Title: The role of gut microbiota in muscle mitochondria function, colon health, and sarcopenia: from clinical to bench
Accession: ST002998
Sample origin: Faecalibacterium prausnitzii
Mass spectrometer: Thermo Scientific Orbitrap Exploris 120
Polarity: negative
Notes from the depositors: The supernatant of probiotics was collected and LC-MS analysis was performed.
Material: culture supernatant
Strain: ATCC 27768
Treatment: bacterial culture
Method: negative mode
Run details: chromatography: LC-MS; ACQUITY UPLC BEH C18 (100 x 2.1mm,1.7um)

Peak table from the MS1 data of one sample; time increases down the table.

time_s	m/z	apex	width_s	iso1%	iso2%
159	269.1	8.5e5	9	-	-
159	445.2	7.1e5	3	-	-
159	240.1	6.6e5	6	-	-
159	590.3	4.9e5	4	-	-
160	437.3	2.5e6	9	22	-
160	429.2	2.5e6	3	-	-
160	426.2	1.9e6	3	-	-
160	374.1	1.9e6	4	-	-
160	143.1	1.7e6	4	-	-
160	367.2	1.5e6	4	-	-
160	237.1	1.3e6	2	-	-
160	74.0	1.0e6	3	-	-
160	974.5	7.7e5	3	-	-
160	455.2	5.8e5	7	-	-
160	530.3	5.2e5	7	-	-
160	499.2	3.0e6	3	-	-
160	158.1	2.6e6	4	-	-
160	159.1	2.0e6	4	-	-
160	486.3	1.5e6	5	-	-
160	580.3	1.1e6	5	-	-
160	443.2	1.0e6	3	-	-
160	477.3	7.5e5	3	-	-
160	447.2	6.1e5	7	-	-
160	624.4	5.3e5	4	-	-
160	508.3	5.0e5	9	-	-
160	615.4	4.5e5	3	-	-
161	241.1	2.9e6	3	-	-
161	208.0	2.7e6	4	-	-
161	133.1	2.4e6	3	-	-
161	482.3	2.4e6	3	28	-
161	763.5	1.8e6	3	46	-
161	468.2	1.6e6	3	-	-
161	310.2	1.4e6	3	-	-
161	520.2	1.2e6	3	-	-
161	454.3	1.1e6	6	-	-
161	301.1	1.1e6	3	-	-
161	439.2	1.0e6	3	41	-
161	155.1	7.4e5	3	-	-
161	347.2	7.3e5	2	-	-
161	498.3	7.2e5	3	-	-
161	689.4	7.1e5	7	-	-
161	510.2	6.9e5	4	-	-
162	403.2	2.4e6	5	21	-
162	417.2	1.7e6	7	36	-
162	157.1	1.5e6	2	-	-
162	476.3	1.4e6	5	-	-
162	442.2	1.4e6	4	-	-
162	550.3	1.2e6	2	-	-
162	421.2	1.1e6	5	-	-
162	597.3	9.9e5	3	-	-
162	146.0	9.2e5	2	-	-
162	631.3	8.0e5	3	-	-
162	361.1	6.7e5	3	-	-
162	458.3	5.2e5	8	-	-
162	645.4	3.6e5	3	-	-
162	470.2	4.8e5	12	-	-
162	524.2	4.3e5	3	-	-
162	197.1	3.3e5	7	-	-
163	277.1	1.9e6	3	-	-
163	546.3	1.8e6	3	-	-
163	345.1	1.6e6	3	-	-
163	506.3	4.2e5	3	-	-
163	627.3	3.9e5	3	-	-
163	664.4	2.7e5	3	-	-
163	452.1	2.3e5	3	-	-
164	166.0	9.1e5	3	-	-
164	471.2	4.5e5	10	-	-
164	76.4	3.4e5	7	-	-
164	699.4	2.8e5	4	-	-
164	246.1	9.3e5	3	-	-
164	627.3	6.7e5	5	-	-
164	503.3	4.9e5	4	-	-
164	414.2	4.3e5	15	-	-
165	278.1	2.5e6	4	15	-
165	153.0	2.1e6	4	-	-
165	176.1	1.8e6	3	-	-
166	103.0	1.1e6	3	-	-
166	551.3	2.9e6	4	25	7
166	373.2	2.3e6	3	-	-
166	268.2	1.7e6	3	-	-
166	480.3	1.4e6	3	-	-
166	601.4	1.4e6	3	-	-
166	260.1	1.1e6	3	-	-
166	316.1	1.1e6	3	-	-
166	247.2	9.6e5	3	-	-
166	445.3	8.5e5	3	20	-
166	337.2	7.9e5	5	-	-
166	506.3	6.2e5	3	-	-
166	749.5	4.5e5	5	-	-
166	491.2	4.2e5	6	-	-
166	99.0	3.4e5	7	-	-
166	307.1	3.2e5	11	-	-
166	183.1	3.1e5	4	-	-
166	129.0	2.7e5	5	-	-
166	273.1	2.4e5	6	-	-
167	376.2	2.1e6	3	25	-
167	250.1	2.1e6	3	-	-
167	516.3	1.5e6	3	-	-
167	283.2	1.4e6	2	-	-
167	158.1	1.4e6	5	-	-
167	407.2	1.1e6	3	-	-
167	476.3	9.8e5	3	-	-
167	181.1	8.8e5	3	-	-
167	492.3	7.6e5	4	-	-
167	292.1	7.3e5	3	-	-
167	331.1	6.6e5	3	-	-
167	255.2	6.5e5	15	-	-
167	346.2	6.0e5	15	-	-
167	442.2	5.2e5	3	-	-
167	126.1	4.1e5	16	-	-
167	402.2	3.0e5	3	-	-
167	214.1	2.8e5	4	-	-
167	497.3	2.7e5	5	-	-
167	789.5	2.3e5	5	-	-
167	185.1	2.2e5	5	-	-
167	281.2	2.0e5	5	-	-
168	403.2	8.7e5	3	-	-
168	322.1	8.1e5	3	-	-
168	114.0	2.9e6	3	-	-
168	172.1	1.0e6	5	-	-
168	301.1	1.0e6	3	-	-
168	724.4	5.1e5	3	-	-
168	600.3	3.8e5	7	-	-
168	70.0	3.8e5	4	-	-
168	499.3	1.5e5	7	-	-
169	224.1	2.6e6	3	-	-
169	366.2	2.0e6	6	-	-
169	512.3	1.0e6	3	-	-
169	180.1	9.3e5	7	-	-
169	274.0	7.1e5	3	-	-
169	167.1	6.2e5	5	-	-
169	324.2	5.3e5	7	-	-
169	304.1	4.8e5	3	-	-
169	421.2	4.3e5	4	-	-
169	744.4	3.1e5	3	-	-
169	308.1	3.0e5	5	-	-
170	281.1	2.0e6	3	-	-
170	431.2	9.7e5	3	-	-
170	317.1	2.8e5	5	-	-
170	665.4	2.5e5	6	-	-
170	256.1	2.5e5	4	-	-
171	370.2	2.9e6	3	19	-
171	545.3	2.8e6	7	35	-
171	364.1	2.8e6	3	-	-
171	560.3	2.5e6	3	23	-
171	391.1	2.2e6	3	39	-
171	264.1	2.0e6	3	-	-
171	241.1	1.7e6	4	-	-
171	979.5	1.7e6	3	42	-
171	245.1	1.5e6	4	-	-
171	443.2	1.5e6	3	-	-
171	661.3	1.4e6	5	24	-
171	448.2	1.4e6	5	17	-
171	454.3	1.2e6	7	-	-
171	587.3	1.1e6	3	-	-
171	441.2	9.7e5	4	-	-
171	72.4	8.9e5	3	-	-
171	387.2	8.2e5	4	-	-
171	475.2	8.0e5	3	-	-
171	631.3	7.8e5	6	54	-
171	956.4	7.2e5	3	-	-
171	692.3	7.2e5	3	-	-
171	617.3	6.9e5	5	-	-
171	508.2	6.8e5	3	-	-
171	442.2	6.7e5	3	-	-
171	536.2	6.4e5	3	-	-
171	698.3	5.8e5	3	-	-
171	474.3	5.3e5	5	-	-
171	712.3	5.3e5	3	50	-
171	519.2	4.2e5	4	-	-
171	423.2	4.2e5	3	-	-
171	486.2	3.3e5	3	-	-
171	505.2	3.1e5	4	-	-
171	742.4	2.7e5	3	-	-
171	728.4	2.7e5	6	-	-
171	586.3	2.3e5	5	-	-
171	726.4	1.8e5	5	-	-
171	266.1	1.7e5	5	-	-
172	207.1	2.9e6	6	7	27
172	367.2	2.9e6	3	-	-
172	363.2	2.7e6	6	-	-
172	413.2	2.5e6	9	-	-
172	397.2	2.0e6	3	-	-
172	389.2	2.0e6	5	20	-
172	100.0	1.5e6	3	-	-
172	439.2	1.4e6	5	-	-
172	472.2	1.4e6	4	19	-
172	470.3	1.3e6	3	-	-
172	111.0	1.3e6	3	-	-
172	182.0	9.1e5	4	-	-
172	498.3	6.6e5	7	-	-
172	603.3	6.3e5	3	-	-
172	358.1	6.2e5	4	-	-
172	412.2	5.9e5	3	-	-
172	362.1	5.9e5	3	-	-
172	606.3	5.7e5	4	48	-
172	240.1	5.5e5	3	-	-
172	445.2	5.4e5	3	-	-
172	478.2	4.9e5	7	-	-
172	569.3	4.8e5	3	-	-
172	624.2	4.7e5	3	-	-
172	230.1	4.6e5	5	-	-
172	192.0	4.4e5	11	-	-
172	488.2	3.8e5	5	-	-
172	415.2	3.3e5	5	-	-
172	401.2	3.2e5	3	-	-
172	205.1	3.1e5	5	-	-
172	502.2	2.7e5	6	-	-
172	122.0	2.4e5	11	-	-
172	297.2	2.1e5	7	-	-
172	718.3	2.0e5	3	-	-
172	271.1	1.7e5	5	-	-
172	200.1	2.9e6	3	-	-
172	227.1	2.4e6	3	-	-
172	455.3	1.8e6	3	25	-
172	347.1	7.8e5	3	-	-
172	191.0	7.6e5	7	-	-
172	74.0	7.2e5	4	-	-
172	477.2	5.2e5	4	-	-
172	433.2	4.6e5	4	-	-
172	315.2	4.3e5	5	-	-
172	257.1	4.1e5	5	-	-
172	573.3	3.3e5	3	-	-
172	671.3	2.5e5	5	-	-
172	344.2	2.3e5	3	-	-
172	115.0	1.9e5	9	-	-
173	516.3	2.7e6	5	-	-
173	142.1	2.0e6	3	-	-
173	102.0	1.4e6	7	-	-
173	566.3	8.9e5	5	-	-
173	599.3	7.7e5	5	-	-
173	602.3	7.0e5	3	-	-
173	463.3	3.2e5	5	-	-
173	153.1	2.8e5	10	-	-
173	774.5	1.7e5	4	-	-
173	340.1	1.7e5	4	-	-
173	675.3	1.4e5	7	-	-
174	270.1	1.0e6	3	-	-
174	348.1	1.0e6	3	-	-
174	485.3	4.7e5	12	-	-
174	313.2	4.1e5	6	-	-
174	290.1	3.5e5	4	-	-
174	543.3	3.1e5	7	-	-
174	432.2	2.6e5	10	-	-
174	640.3	2.2e5	2	-	-
174	574.3	2.7e6	5	31	-
174	440.3	2.5e6	5	-	-
174	527.2	1.6e6	3	-	-
174	556.3	8.6e5	4	36	-
174	526.3	5.0e5	4	-	-
174	601.3	3.6e5	3	-	-
174	628.3	2.9e5	3	-	-
174	453.2	1.7e5	6	-	-
175	353.2	2.0e6	3	-	-
175	349.2	6.8e5	3	-	-
175	466.2	6.1e5	3	-	-
175	480.2	5.2e5	3	-	-
175	185.1	2.5e5	5	-	-
175	638.4	1.3e5	5	-	-
176	274.1	2.7e6	3	-	-
176	176.1	2.3e6	6	-	-
176	512.3	7.2e5	3	-	-
176	533.3	3.4e5	5	-	-
176	721.4	2.6e5	3	-	-
176	591.3	1.6e5	9	-	-
176	346.1	2.1e6	3	-	-
176	468.3	2.0e6	8	24	-
176	163.1	1.9e6	5	-	-
176	370.2	1.8e6	4	-	-
176	273.1	1.5e6	3	-	-
176	141.0	9.3e5	13	-	-
176	210.1	9.1e5	3	-	-
176	170.0	6.8e5	15	-	-
176	585.3	5.8e5	4	-	-
176	547.3	5.5e5	3	38	-
176	229.1	4.7e5	3	-	-
176	645.3	4.5e5	3	-	-
176	85.0	4.3e5	24	-	-
176	577.3	3.7e5	5	-	-
176	195.0	3.5e5	4	-	-
176	242.1	3.2e5	5	-	-
176	598.2	2.5e5	5	-	-
176	605.3	2.3e5	2	-	-
176	531.2	1.6e5	4	-	-
176	532.2	1.3e5	5	-	-
177	383.2	2.9e6	3	15	-
177	484.3	2.0e6	15	-	-
177	71.0	1.8e6	5	-	-
177	419.2	1.7e6	3	22	-
177	113.0	1.7e6	9	-	-
177	462.3	1.6e6	3	-	-
177	378.2	1.6e6	3	-	-
177	517.3	1.3e6	9	-	-
177	407.2	9.6e5	3	-	-
177	291.1	9.3e5	3	26	-
177	255.2	6.2e5	7	-	-
177	269.1	5.6e5	5	-	-
177	193.0	5.0e5	11	-	-
177	337.1	4.7e5	4	-	-
177	321.1	4.3e5	4	-	-
177	438.2	4.3e5	4	-	-
177	310.2	4.0e5	4	-	-
177	477.2	2.7e5	5	-	-
177	673.4	2.3e5	6	-	-
177	95.0	1.5e5	3	-	-
177	326.0	1.5e5	4	-	-
177	506.2	1.3e5	5	-	-
178	309.1	5.1e5	3	-	-
178	503.3	5.0e5	3	-	-
178	239.1	3.9e5	8	-	-
178	761.4	3.4e5	5	-	-
178	183.1	2.8e5	5	-	-
178	361.2	2.4e5	5	-	-
178	124.0	2.9e6	3	-	-
178	254.2	5.6e5	3	-	-
178	433.2	5.1e5	5	-	-
178	674.4	3.9e5	3	-	-
178	537.1	2.1e5	6	-	-
179	629.3	1.6e6	3	31	-
179	458.2	1.2e6	3	33	19
179	599.3	9.3e5	3	30	-
179	374.2	6.1e5	5	-	-
179	494.2	6.0e5	4	-	-
179	409.1	4.0e5	4	-	-
179	471.2	3.9e5	5	-	-
179	739.4	3.8e5	4	-	-
179	461.2	2.9e5	12	-	-
179	584.3	2.3e5	9	-	-
179	904.4	2.1e5	3	-	-
179	501.3	1.8e5	6	-	-
180	488.2	1.4e6	3	-	-
180	569.3	1.0e6	3	-	-
180	528.3	7.0e5	3	-	-
180	248.1	6.7e5	4	-	-
180	555.3	4.7e5	4	-	-
180	539.2	4.5e5	4	-	-
180	338.2	4.2e5	4	-	-
180	542.3	3.8e5	3	-	-
180	963.6	3.1e5	9	-	-
180	808.5	2.3e5	5	-	-
180	474.2	1.7e6	3	-	-
180	564.3	1.5e6	3	-	-
180	417.2	1.2e6	3	20	-
180	751.4	9.2e5	3	-	-
180	511.3	8.6e5	3	-	-
180	489.3	8.4e5	4	27	-
180	235.1	6.8e5	6	-	-
180	198.1	3.8e5	4	-	-
180	447.2	3.6e5	2	-	-
180	563.3	3.6e5	3	-	-
180	339.1	2.9e5	3	-	-
181	87.0	2.4e6	5	-	-
181	615.3	1.8e6	4	35	-
181	514.2	1.7e6	3	30	-
181	171.1	1.2e6	5	-	-
181	467.2	1.1e6	3	33	-
181	247.1	1.1e6	4	-	-
181	388.2	9.0e5	3	-	-
181	143.0	9.0e5	7	-	-
181	177.0	7.8e5	12	-	-
181	504.2	5.8e5	3	-	-
181	144.1	5.8e5	3	-	-
181	285.1	5.4e5	5	-	-
181	487.2	4.9e5	3	-	-
181	642.3	4.0e5	6	-	-
181	424.1	4.0e5	10	-	-
181	270.1	3.4e5	6	-	-
181	415.2	3.1e5	5	-	-
181	609.3	2.7e5	4	-	-
182	551.3	2.4e6	3	25	-
182	385.2	2.2e6	5	20	18
182	696.4	1.5e6	5	40	-
182	301.2	1.3e6	4	-	-
182	312.2	9.5e5	4	-	-
182	583.3	8.9e5	3	-	-
182	293.1	7.0e5	3	-	-
182	375.2	6.6e5	4	-	-
182	332.1	6.4e5	3	-	-
182	190.1	6.1e5	5	-	-
182	219.0	5.3e5	3	-	-
182	559.3	5.2e5	3	-	-
182	544.3	4.9e5	4	-	-
182	619.3	4.4e5	3	-	-
182	98.0	3.9e5	25	-	-
182	549.3	3.4e5	5	-	-
182	272.1	3.3e5	6	-	-
182	326.1	3.2e5	5	-	-
182	349.2	2.1e6	4	-	-
182	367.1	9.2e5	2	-	-
182	413.2	9.0e5	3	-	-
182	202.1	8.6e5	3	-	-
182	236.1	7.5e5	5	-	-
182	262.1	6.2e5	8	-	-
182	373.2	5.6e5	6	-	-
182	341.2	4.5e5	3	-	-
182	196.1	4.0e5	3	-	-
182	292.1	2.7e5	3	-	-
182	93.0	2.3e5	5	-	-
182	625.4	2.0e5	7	-	-
182	340.2	1.5e5	10	-	-
